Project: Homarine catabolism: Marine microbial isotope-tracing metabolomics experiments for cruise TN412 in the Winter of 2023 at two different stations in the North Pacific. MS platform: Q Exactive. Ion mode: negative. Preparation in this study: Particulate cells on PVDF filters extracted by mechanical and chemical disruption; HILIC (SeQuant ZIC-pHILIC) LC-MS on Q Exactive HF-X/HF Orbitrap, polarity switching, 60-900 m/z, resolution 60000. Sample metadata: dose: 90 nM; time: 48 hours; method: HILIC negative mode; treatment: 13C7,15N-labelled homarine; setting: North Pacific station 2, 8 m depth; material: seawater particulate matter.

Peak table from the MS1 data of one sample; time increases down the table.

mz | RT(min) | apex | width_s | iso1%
179.046 | 23.48 | 5.2e4 | 9 | -
163.025 | 23.48 | 4.6e4 | 17 | -
198.956 | 23.50 | 4.3e4 | 16 | -
196.062 | 23.50 | 4.2e4 | 21 | -
164.057 | 23.51 | 7.3e4 | 10 | -
153.041 | 23.51 | 6.3e4 | 23 | -
112.022 | 23.51 | 4.8e4 | 11 | -
206.057 | 23.53 | 5.2e4 | 8 | -
163.051 | 23.54 | 8.8e4 | 27 | -
61.004 | 23.54 | 4.6e4 | 17 | -
212.018 | 23.54 | 4.3e4 | 20 | -
126.066 | 23.56 | 5.2e4 | 41 | -
151.070 | 23.56 | 4.3e4 | 30 | -
116.927 | 23.57 | 3.4e5 | 41 | -
94.992 | 23.59 | 2.8e5 | 94 | -
96.969 | 23.62 | 1.1e5 | 59 | -
117.928 | 23.62 | 4.6e4 | 24 | -
113.035 | 23.64 | 4.7e5 | 35 | -
116.024 | 23.65 | 3.4e5 | 67 | -
117.020 | 23.65 | 1.9e5 | 5 | -
180.077 | 23.65 | 1.2e5 | 67 | -
207.088 | 23.65 | 1.0e5 | 12 | -
139.062 | 23.65 | 8.3e4 | 20 | -
206.068 | 23.65 | 7.0e4 | 22 | -
223.083 | 23.65 | 6.5e4 | 54 | -
145.040 | 23.65 | 6.1e4 | 49 | -
112.014 | 23.65 | 5.6e4 | 21 | -
226.073 | 23.65 | 5.2e4 | 12 | -
82.016 | 23.65 | 5.0e4 | 31 | -
161.035 | 23.65 | 4.7e4 | 6 | -
230.068 | 23.67 | 6.5e4 | 67 | -
107.060 | 23.67 | 4.2e4 | 14 | -
174.974 | 23.67 | 4.2e4 | 9 | -
100.984 | 23.68 | 1.6e5 | 25 | -
188.046 | 23.68 | 8.0e4 | 4 | -
66.017 | 23.68 | 7.5e4 | 82 | -
80.024 | 23.68 | 6.2e4 | 39 | -
229.084 | 23.68 | 5.0e4 | 10 | -
80.964 | 23.70 | 3.8e5 | 57 | -
207.953 | 23.71 | 5.9e4 | 64 | -
214.081 | 23.73 | 1.2e5 | 53 | -
150.959 | 23.73 | 7.4e4 | 89 | -
106.016 | 23.73 | 6.9e4 | 39 | -
138.913 | 23.73 | 6.5e4 | 46 | -
171.138 | 23.73 | 4.4e4 | 31 | -
70.029 | 23.73 | 4.3e4 | 6 | -
131.024 | 23.73 | 4.2e4 | 13 | -
64.005 | 23.74 | 6.4e4 | 13 | -
226.877 | 23.74 | 4.8e4 | 17 | -
81.008 | 23.74 | 4.5e4 | 10 | -
84.021 | 23.77 | 4.5e4 | 24 | -
200.094 | 23.77 | 4.5e4 | 12 | -
111.038 | 23.77 | 4.4e4 | 21 | -
114.019 | 23.79 | 3.6e5 | 17 | -
127.050 | 23.79 | 2.9e5 | 44 | -
61.002 | 23.79 | 1.6e5 | 5 | -
112.003 | 23.79 | 1.4e5 | 18 | -
172.051 | 23.79 | 1.0e5 | 35 | -
93.045 | 23.79 | 9.8e4 | 38 | -
61.018 | 23.79 | 9.7e4 | 6 | -
80.000 | 23.79 | 8.9e4 | 6 | -
63.961 | 23.79 | 6.8e4 | 12 | -
164.057 | 23.79 | 5.4e4 | 23 | -
61.017 | 23.81 | 3.0e5 | 9 | -
117.020 | 23.81 | 1.4e5 | 8 | -
142.061 | 23.81 | 6.5e4 | 38 | -
174.042 | 23.81 | 6.0e4 | 76 | -
138.038 | 23.81 | 5.9e4 | 36 | -
197.068 | 23.81 | 5.3e4 | 12 | -
185.083 | 23.81 | 5.0e4 | 9 | -
215.010 | 23.81 | 4.5e4 | 11 | -
75.993 | 23.82 | 4.3e5 | 43 | -
126.019 | 23.82 | 1.4e5 | 33 | -
100.998 | 23.82 | 5.9e4 | 29 | -
66.034 | 23.82 | 5.3e4 | 18 | -
126.066 | 23.82 | 4.7e4 | 9 | -
119.035 | 23.84 | 9.2e4 | 10 | -
109.003 | 23.85 | 9.6e4 | 18 | -
112.014 | 23.85 | 6.6e4 | 39 | -
164.939 | 23.85 | 6.4e4 | 51 | -
68.024 | 23.85 | 6.1e4 | 7 | -
110.037 | 23.85 | 5.0e4 | 6 | -
117.030 | 23.85 | 4.9e4 | 13 | -
108.044 | 23.87 | 7.9e4 | 78 | -
96.027 | 23.87 | 7.6e4 | 36 | -
88.039 | 23.87 | 6.5e4 | 37 | -
83.993 | 23.87 | 6.3e4 | 46 | -
179.046 | 23.87 | 5.4e4 | 29 | -
103.029 | 23.87 | 5.4e4 | 18 | -
233.068 | 23.87 | 4.8e4 | 14 | -
113.023 | 23.87 | 4.6e4 | 10 | -
123.019 | 23.88 | 4.4e5 | 49 | -
111.055 | 23.88 | 3.9e5 | 63 | -
139.050 | 23.88 | 3.3e5 | 48 | -
146.035 | 23.88 | 3.2e5 | 75 | -
135.055 | 23.88 | 2.3e5 | 108 | -
117.020 | 23.88 | 1.7e5 | 5 | -
195.052 | 23.88 | 8.9e4 | 14 | -
185.046 | 23.88 | 7.8e4 | 50 | -
112.998 | 23.88 | 7.4e4 | 46 | -
153.041 | 23.88 | 7.3e4 | 44 | -
166.025 | 23.88 | 7.1e4 | 36 | -
206.057 | 23.88 | 6.2e4 | 43 | -
93.019 | 23.88 | 5.6e4 | 16 | -
183.067 | 23.88 | 5.0e4 | 6 | -
124.003 | 23.88 | 4.6e4 | 9 | -
68.995 | 23.88 | 4.5e4 | 11 | -
64.018 | 23.90 | 6.0e4 | 38 | -
215.057 | 23.90 | 6.0e4 | 74 | -
183.041 | 23.90 | 5.2e4 | 10 | -
106.016 | 23.90 | 5.2e4 | 27 | -
184.072 | 23.90 | 5.0e4 | 26 | -
202.062 | 23.90 | 4.2e4 | 7 | -
61.027 | 23.91 | 6.4e4 | 47 | -
125.071 | 23.91 | 6.1e4 | 32 | -
272.924 | 23.93 | 5.2e4 | 22 | -
61.003 | 23.94 | 6.1e4 | 7 | -
174.974 | 23.94 | 5.3e4 | 14 | -
193.036 | 23.94 | 4.4e4 | 6 | -
208.072 | 23.96 | 5.1e4 | 55 | -
109.023 | 23.96 | 4.8e4 | 42 | -
147.019 | 23.97 | 4.2e4 | 43 | -
61.988 | 23.99 | 7.0e4 | 12 | -
220.084 | 23.99 | 6.6e4 | 70 | -
87.027 | 23.99 | 5.7e4 | 7 | -
112.022 | 23.99 | 4.9e4 | 17 | -
157.011 | 23.99 | 4.7e4 | 31 | -
154.025 | 24.00 | 9.8e4 | 22 | -
85.028 | 24.00 | 9.8e4 | 56 | -
235.084 | 24.00 | 5.6e4 | 20 | -
64.005 | 24.00 | 5.4e4 | 7 | -
94.963 | 24.04 | 8.8e4 | 87 | -
214.933 | 24.04 | 5.5e4 | 40 | -
201.042 | 24.04 | 4.6e4 | 8 | -
172.976 | 24.05 | 1.2e5 | 29 | -
121.003 | 24.05 | 6.9e4 | 53 | -
117.030 | 24.05 | 6.1e4 | 21 | -
184.036 | 24.05 | 4.4e4 | 24 | -
80.964 | 24.07 | 4.1e5 | 17 | -
93.019 | 24.07 | 4.8e4 | 21 | -
61.002 | 24.08 | 2.0e5 | 6 | -
188.954 | 24.08 | 7.4e4 | 40 | -
204.053 | 24.08 | 4.6e4 | 18 | -
192.077 | 24.10 | 8.0e4 | 42 | -
128.046 | 24.10 | 7.5e4 | 45 | -
236.915 | 24.10 | 4.4e4 | 13 | -
103.003 | 24.11 | 6.7e4 | 32 | -
115.039 | 24.13 | 1.3e5 | 60 | -
138.019 | 24.13 | 9.7e4 | 52 | -
61.017 | 24.14 | 2.7e5 | 4 | -
115.029 | 24.14 | 9.9e4 | 30 | -
83.032 | 24.14 | 6.7e4 | 73 | -
108.008 | 24.14 | 4.2e4 | 6 | -
114.019 | 24.16 | 4.5e5 | 27 | -
123.030 | 24.16 | 1.2e5 | 69 | -
89.023 | 24.16 | 8.5e4 | 65 | -
280.906 | 24.16 | 6.3e4 | 27 | -
130.014 | 24.16 | 6.2e4 | 33 | -
265.911 | 24.16 | 6.0e4 | 16 | -
124.003 | 24.16 | 4.4e4 | 12 | -
148.014 | 24.16 | 4.2e4 | 5 | -
100.003 | 24.17 | 2.9e5 | 44 | -
120.027 | 24.17 | 6.7e4 | 44 | -
233.068 | 24.17 | 5.4e4 | 18 | -
198.052 | 24.17 | 5.2e4 | 20 | -
87.027 | 24.17 | 4.6e4 | 14 | -
142.014 | 24.17 | 4.2e4 | 14 | -
142.025 | 24.19 | 5.4e4 | 22 | -
256.911 | 24.20 | 7.4e4 | 13 | -
99.027 | 24.20 | 6.5e4 | 46 | -
289.897 | 24.20 | 5.5e4 | 7 | -
304.921 | 24.20 | 4.9e4 | 18 | -
178.073 | 24.20 | 4.6e4 | 12 | -
124.039 | 24.22 | 8.7e4 | 24 | -
238.949 | 24.22 | 8.3e4 | 22 | -
114.030 | 24.22 | 5.4e4 | 41 | -
215.010 | 24.22 | 4.8e4 | 7 | -
164.057 | 24.22 | 4.5e4 | 11 | -
72.008 | 24.23 | 2.9e5 | 48 | -
190.062 | 24.23 | 1.3e5 | 22 | -
136.039 | 24.23 | 5.9e4 | 12 | -
171.040 | 24.23 | 5.3e4 | 34 | -
176.065 | 24.23 | 5.2e4 | 42 | -
109.023 | 24.23 | 4.9e4 | 13 | -
173.977 | 24.23 | 4.2e4 | 25 | -
135.019 | 24.25 | 2.2e5 | 60 | -
143.107 | 24.25 | 1.4e5 | 57 | -
117.019 | 24.25 | 9.9e4 | 17 | -
88.003 | 24.25 | 9.6e4 | 42 | -
189.041 | 24.25 | 9.5e4 | 18 | -
144.029 | 24.25 | 8.6e4 | 17 | -
292.906 | 24.25 | 8.2e4 | 6 | -
300.894 | 24.25 | 7.5e4 | 5 | -
174.078 | 24.25 | 5.2e4 | 17 | -
164.046 | 24.27 | 4.5e5 | 66 | -
80.964 | 24.27 | 4.2e5 | 13 | -
167.046 | 24.27 | 1.2e5 | 66 | -
153.066 | 24.27 | 7.4e4 | 25 | -
333.880 | 24.27 | 7.2e4 | 7 | -
96.987 | 24.28 | 3.5e5 | 5 | -
214.081 | 24.28 | 9.6e4 | 28 | -
181.073 | 24.28 | 8.0e4 | 36 | -
140.034 | 24.28 | 6.5e4 | 33 | -
161.035 | 24.28 | 5.3e4 | 33 | -
103.029 | 24.28 | 5.2e4 | 15 | -
406.859 | 24.30 | 5.8e4 | 6 | -
197.068 | 24.30 | 5.4e4 | 20 | -
61.987 | 24.31 | 3.7e5 | 5 | -
151.014 | 24.31 | 6.1e4 | 16 | -
188.046 | 24.31 | 5.5e4 | 6 | -
114.985 | 24.33 | 1.2e5 | 16 | -
80.916 | 24.34 | 7.9e4 | 57 | -
484.838 | 24.36 | 9.4e4 | 7 | -
99.008 | 24.36 | 7.7e4 | 48 | -
196.935 | 24.37 | 1.5e5 | 14 | -
247.912 | 24.37 | 6.6e4 | 16 | -
120.019 | 24.42 | 4.4e5 | 76 | -
394.851 | 24.42 | 2.8e5 | 20 | -
116.034 | 24.42 | 1.6e5 | 48 | -
192.041 | 24.42 | 1.1e5 | 13 | -
112.051 | 24.42 | 1.1e5 | 66 | -
206.937 | 24.42 | 1.0e5 | 10 | -
63.999 | 24.42 | 7.5e4 | 46 | -
84.019 | 24.43 | 3.5e5 | 49 | -
191.057 | 24.43 | 2.5e5 | 68 | -
112.003 | 24.43 | 2.4e5 | 8 | -
378.874 | 24.43 | 2.4e5 | 24 | -
87.019 | 24.43 | 2.0e5 | 22 | -
115.050 | 24.43 | 1.7e5 | 10 | -
69.016 | 24.43 | 1.6e5 | 46 | -
354.892 | 24.43 | 1.1e5 | 7 | -
94.040 | 24.43 | 1.1e5 | 9 | -
165.030 | 24.43 | 7.5e4 | 42 | -
168.041 | 24.45 | 2.1e5 | 53 | -
251.421 | 24.45 | 9.8e4 | 7 | -
286.923 | 24.47 | 4.5e5 | 25 | -
390.871 | 24.47 | 2.3e5 | 16 | -
458.859 | 24.47 | 2.2e5 | 15 | -
337.889 | 24.47 | 2.0e5 | 17 | -
674.777 | 24.47 | 1.9e5 | 7 | -
158.035 | 24.47 | 1.5e5 | 13 | -
569.814 | 24.47 | 1.5e5 | 11 | -
128.034 | 24.47 | 1.5e5 | 50 | -
238.913 | 24.47 | 1.3e5 | 7 | -
141.030 | 24.48 | 3.8e5 | 35 | -
96.019 | 24.48 | 1.5e5 | 14 | -
83.000 | 24.48 | 1.1e5 | 11 | -
94.004 | 24.51 | 3.9e5 | 11 | -
523.820 | 24.51 | 3.7e5 | 10 | -
112.039 | 24.51 | 3.2e5 | 28 | -
337.390 | 24.51 | 3.1e5 | 14 | -
182.057 | 24.51 | 2.5e5 | 16 | -
727.761 | 24.51 | 2.3e5 | 9 | -
500.816 | 24.51 | 2.2e5 | 11 | -
101.060 | 24.51 | 2.1e5 | 37 | -
194.057 | 24.51 | 1.5e5 | 9 | -
185.971 | 24.51 | 1.5e5 | 8 | -
136.014 | 24.51 | 1.2e5 | 14 | -
496.836 | 24.53 | 2.9e5 | 22 | -
524.830 | 24.53 | 2.8e5 | 15 | -
239.930 | 24.53 | 2.1e5 | 16 | -
102.019 | 24.53 | 2.0e5 | 57 | -
96.056 | 24.53 | 1.8e5 | 12 | -
121.029 | 24.53 | 1.8e5 | 50 | -
92.032 | 24.53 | 1.5e5 | 30 | -
443.354 | 24.54 | 2.7e5 | 12 | 64
115.014 | 24.54 | 2.5e5 | 18 | -
205.073 | 24.54 | 2.3e5 | 16 | -
193.073 | 24.54 | 2.1e5 | 24 | -
177.041 | 24.54 | 1.6e5 | 12 | -
129.091 | 24.54 | 1.5e5 | 12 | -
92.049 | 24.54 | 1.5e5 | 14 | -
516.832 | 24.56 | 3.0e5 | 20 | -
157.123 | 24.56 | 1.7e5 | 43 | -
833.739 | 24.56 | 1.5e5 | 6 | -
226.877 | 24.56 | 1.5e5 | 5 | -
556.806 | 24.57 | 4.4e5 | 9 | -
157.015 | 24.57 | 3.4e5 | 135 | -
454.853 | 24.57 | 3.0e5 | 7 | -
357.885 | 24.57 | 2.9e5 | 9 | -
127.014 | 24.57 | 2.1e5 | 17 | -
71.013 | 24.57 | 1.7e5 | 18 | -
569.315 | 24.59 | 2.9e5 | 9 | -
410.368 | 24.59 | 2.8e5 | 17 | -
410.867 | 24.59 | 2.7e5 | 20 | -
304.404 | 24.59 | 2.6e5 | 14 | -
155.045 | 24.60 | 2.3e5 | 16 | -
629.785 | 24.60 | 2.3e5 | 13 | -
153.030 | 24.60 | 2.2e5 | 16 | -
655.789 | 24.62 | 3.7e5 | 26 | -
357.386 | 24.62 | 3.6e5 | 15 | -
496.337 | 24.62 | 3.4e5 | 29 | -
463.850 | 24.62 | 2.9e5 | 12 | -
137.046 | 24.62 | 2.9e5 | 15 | -
761.252 | 24.62 | 2.2e5 | 8 | -
97.003 | 24.62 | 2.2e5 | 76 | -
648.453 | 24.62 | 2.2e5 | 5 | -
674.775 | 24.62 | 2.0e5 | 6 | -
176.046 | 24.63 | 3.1e5 | 23 | -
470.838 | 24.63 | 2.7e5 | 16 | -
434.844 | 24.63 | 2.2e5 | 21 | -
621.794 | 24.65 | 4.0e5 | 16 | -
747.790 | 24.65 | 3.5e5 | 6 | -
243.919 | 24.65 | 2.4e5 | 11 | -
84.027 | 24.65 | 2.3e5 | 30 | -
213.073 | 24.65 | 2.0e5 | 7 | -
87.044 | 24.66 | 3.7e5 | 18 | -
158.007 | 24.66 | 3.0e5 | 24 | -
790.074 | 24.66 | 2.2e5 | 8 | -
104.024 | 24.66 | 2.2e5 | 21 | -
226.054 | 24.68 | 1.9e5 | 16 | -
115.075 | 24.69 | 3.2e5 | 112 | -
402.372 | 24.69 | 2.6e5 | 4 | -
91.021 | 24.69 | 1.8e5 | 6 | -
61.001 | 24.71 | 4.6e5 | 21 | -
126.019 | 24.71 | 2.1e5 | 16 | -
507.335 | 24.71 | 2.1e5 | 8 | -
375.376 | 24.72 | 3.6e5 | 17 | -
454.853 | 24.74 | 3.3e5 | 15 | -
61.115 | 24.74 | 2.7e5 | 36 | -
71.013 | 24.74 | 2.3e5 | 7 | -
515.851 | 24.74 | 2.3e5 | 18 | -
576.803 | 24.75 | 3.8e5 | 15 | -
758.784 | 24.75 | 3.4e5 | 10 | -
101.023 | 24.75 | 2.9e5 | 64 | -
803.404 | 24.75 | 2.6e5 | 19 | -
315.902 | 24.75 | 2.3e5 | 24 | -
668.785 | 24.75 | 2.3e5 | 14 | -
814.234 | 24.75 | 1.8e5 | 7 | -
417.895 | 24.77 | 3.1e5 | 9 | -
694.807 | 24.77 | 3.0e5 | 11 | -
357.886 | 24.77 | 1.8e5 | 8 | -
754.751 | 24.79 | 4.2e5 | 14 | -
789.739 | 24.79 | 4.2e5 | 20 | -
697.108 | 24.79 | 3.7e5 | 26 | -
87.008 | 24.79 | 2.7e5 | 68 | -
189.078 | 24.79 | 2.4e5 | 8 | -
104.024 | 24.79 | 2.3e5 | 5 | -
803.070 | 24.80 | 4.4e5 | 16 | -
760.093 | 24.80 | 4.0e5 | 9 | -
648.453 | 24.80 | 3.2e5 | 10 | -
349.390 | 24.80 | 2.0e5 | 24 | -
390.372 | 24.80 | 1.9e5 | 6 | -
128.034 | 24.80 | 1.8e5 | 22 | -
85.040 | 24.81 | 3.7e5 | 19 | -
154.061 | 24.81 | 3.0e5 | 28 | -
111.974 | 24.81 | 2.3e5 | 13 | -
137.046 | 24.81 | 2.2e5 | 5 | -
61.997 | 24.83 | 4.7e5 | 5 | -
795.410 | 24.83 | 3.8e5 | 12 | -
878.209 | 24.83 | 3.8e5 | 13 | -
732.762 | 24.83 | 3.1e5 | 14 | -
377.902 | 24.85 | 4.3e5 | 11 | -
825.060 | 24.85 | 3.7e5 | 19 | -
838.727 | 24.85 | 3.2e5 | 18 | -
739.428 | 24.85 | 3.0e5 | 11 | -
640.789 | 24.85 | 2.6e5 | 11 | -
187.062 | 24.85 | 2.3e5 | 10 | -
747.087 | 24.85 | 2.1e5 | 4 | -
752.763 | 24.88 | 3.7e5 | 6 | -
146.979 | 24.88 | 2.7e5 | 21 | -
81.990 | 24.88 | 2.1e5 | 18 | -
245.958 | 24.88 | 2.1e5 | 11 | -
684.108 | 24.89 | 4.3e5 | 14 | -
727.780 | 24.89 | 4.2e5 | 12 | -
717.446 | 24.89 | 3.8e5 | 22 | -
123.823 | 24.89 | 2.2e5 | 16 | -
101.988 | 24.90 | 2.9e5 | 28 | -
485.854 | 24.90 | 2.2e5 | 5 | -
115.039 | 24.90 | 1.4e5 | 8 | -
768.082 | 24.92 | 4.6e5 | 11 | -
93.033 | 24.95 | 2.7e5 | 329 | -
